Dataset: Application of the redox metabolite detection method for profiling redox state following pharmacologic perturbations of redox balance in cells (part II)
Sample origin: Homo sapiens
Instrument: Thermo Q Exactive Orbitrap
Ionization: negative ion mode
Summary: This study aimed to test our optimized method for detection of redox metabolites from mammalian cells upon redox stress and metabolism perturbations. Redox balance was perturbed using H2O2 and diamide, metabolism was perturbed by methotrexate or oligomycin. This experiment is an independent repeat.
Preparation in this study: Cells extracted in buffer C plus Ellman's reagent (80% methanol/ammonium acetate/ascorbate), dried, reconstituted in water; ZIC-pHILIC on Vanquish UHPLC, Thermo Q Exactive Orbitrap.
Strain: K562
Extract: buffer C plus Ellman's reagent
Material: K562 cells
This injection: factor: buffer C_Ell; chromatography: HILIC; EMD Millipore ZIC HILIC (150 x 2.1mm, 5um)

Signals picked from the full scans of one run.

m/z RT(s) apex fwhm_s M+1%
227.006 536 8.2e4 6 -
287.041 536 7.9e4 6 -
245.013 536 7.9e4 13 -
364.057 536 7.9e4 6 -
411.013 536 7.0e4 6 -
277.974 536 6.9e4 6 -
350.022 536 6.9e4 6 -
475.064 536 6.7e4 11 -
330.041 536 6.6e4 6 -
253.057 536 6.6e4 9 -
239.078 536 6.1e4 6 -
280.977 537 5.8e5 10 -
297.039 537 4.0e5 13 2
494.047 537 2.7e5 9 20
321.095 537 7.3e4 10 -
425.147 537 6.9e4 9 -
140.984 538 8.2e5 15 -
95.014 538 7.2e5 21 -
125.024 538 4.0e5 17 -
75.009 538 3.9e5 47 -
95.935 538 3.3e5 17 -
130.015 538 3.1e5 28 -
245.007 538 2.4e5 13 -
151.985 538 2.4e5 15 -
335.063 538 1.9e5 14 -
129.092 538 1.7e5 32 -
287.010 538 1.5e5 9 -
436.057 538 1.4e5 13 36
153.017 538 1.3e5 11 -
243.028 538 1.2e5 9 -
293.011 538 1.1e5 6 -
95.980 538 1.0e5 19 -
487.048 538 9.2e4 10 -
269.088 538 8.9e4 18 -
277.057 538 8.0e4 17 -
277.051 538 7.8e4 6 -
395.100 538 7.4e4 13 -
242.104 538 7.1e4 11 -
516.028 538 6.9e4 11 -
226.002 538 6.8e4 9 -
